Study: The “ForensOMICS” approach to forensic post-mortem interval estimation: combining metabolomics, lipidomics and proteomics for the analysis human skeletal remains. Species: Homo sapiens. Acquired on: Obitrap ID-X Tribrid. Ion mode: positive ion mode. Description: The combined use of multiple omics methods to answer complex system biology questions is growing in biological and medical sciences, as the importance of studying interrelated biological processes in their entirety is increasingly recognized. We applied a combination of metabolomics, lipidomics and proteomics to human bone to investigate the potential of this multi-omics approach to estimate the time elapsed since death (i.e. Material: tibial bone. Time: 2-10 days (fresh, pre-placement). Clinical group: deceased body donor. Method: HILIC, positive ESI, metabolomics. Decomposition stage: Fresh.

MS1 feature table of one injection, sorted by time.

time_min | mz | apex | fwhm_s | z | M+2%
2.45 | 550.4176 | 1.8e5 | 13 | - | -
2.45 | 538.0096 | 1.7e5 | 3 | - | -
2.45 | 332.1377 | 1.7e5 | 6 | - | -
2.45 | 483.3756 | 1.6e5 | 13 | - | -
2.45 | 602.4414 | 1.6e5 | 11 | - | -
2.45 | 581.7009 | 1.4e5 | 5 | - | -
2.45 | 753.4697 | 1.2e5 | 3 | - | -
2.45 | 522.9997 | 1.1e5 | 11 | - | -
2.45 | 511.3255 | 1.0e5 | 7 | - | -
2.45 | 713.0071 | 1.0e5 | 3 | - | -
2.45 | 599.8799 | 9.9e4 | 6 | - | -
2.45 | 226.1429 | 9.9e4 | 3 | - | -
2.45 | 797.4957 | 9.8e4 | 5 | - | -
2.45 | 477.3090 | 9.5e4 | 6 | - | -
2.45 | 533.3390 | 9.2e4 | 8 | - | -
2.45 | 452.3209 | 8.7e4 | 12 | - | -
2.45 | 370.2326 | 8.7e4 | 2 | - | -
2.45 | 298.1385 | 8.2e4 | 3 | - | -
2.45 | 372.2483 | 7.9e4 | 3 | - | -
2.45 | 271.1643 | 7.8e4 | 6 | - | -
2.45 | 309.2050 | 7.7e4 | 4 | - | -
2.45 | 133.0854 | 7.6e4 | 13 | - | -
2.45 | 690.9950 | 7.3e4 | 9 | - | -
2.45 | 577.8669 | 7.0e4 | 10 | - | -
2.45 | 489.3132 | 6.9e4 | 10 | - | -
2.45 | 523.6686 | 6.6e4 | 7 | - | -
2.45 | 310.1748 | 6.3e4 | 3 | - | -
2.46 | 753.8468 | 3.4e5 | 5 | 3 | -
2.46 | 345.1332 | 3.4e5 | 5 | 1 | -
2.46 | 569.8939 | 1.9e5 | 4 | 2 | -
2.46 | 581.1507 | 1.8e5 | 5 | 2 | -
2.46 | 172.0962 | 1.5e5 | 7 | - | -
2.46 | 580.9001 | 1.3e5 | 6 | 2 | -
2.46 | 251.1359 | 8.8e4 | 7 | - | -
2.46 | 127.0497 | 6.5e4 | 7 | - | -
2.46 | 508.9929 | 6.3e4 | 10 | - | -
2.48 | 729.8280 | 3.0e5 | 4 | 3 | -
2.48 | 319.1642 | 1.2e5 | 5 | - | -
2.48 | 219.0757 | 6.6e4 | 3 | - | -
2.49 | 271.1280 | 2.9e5 | 5 | 1 | -
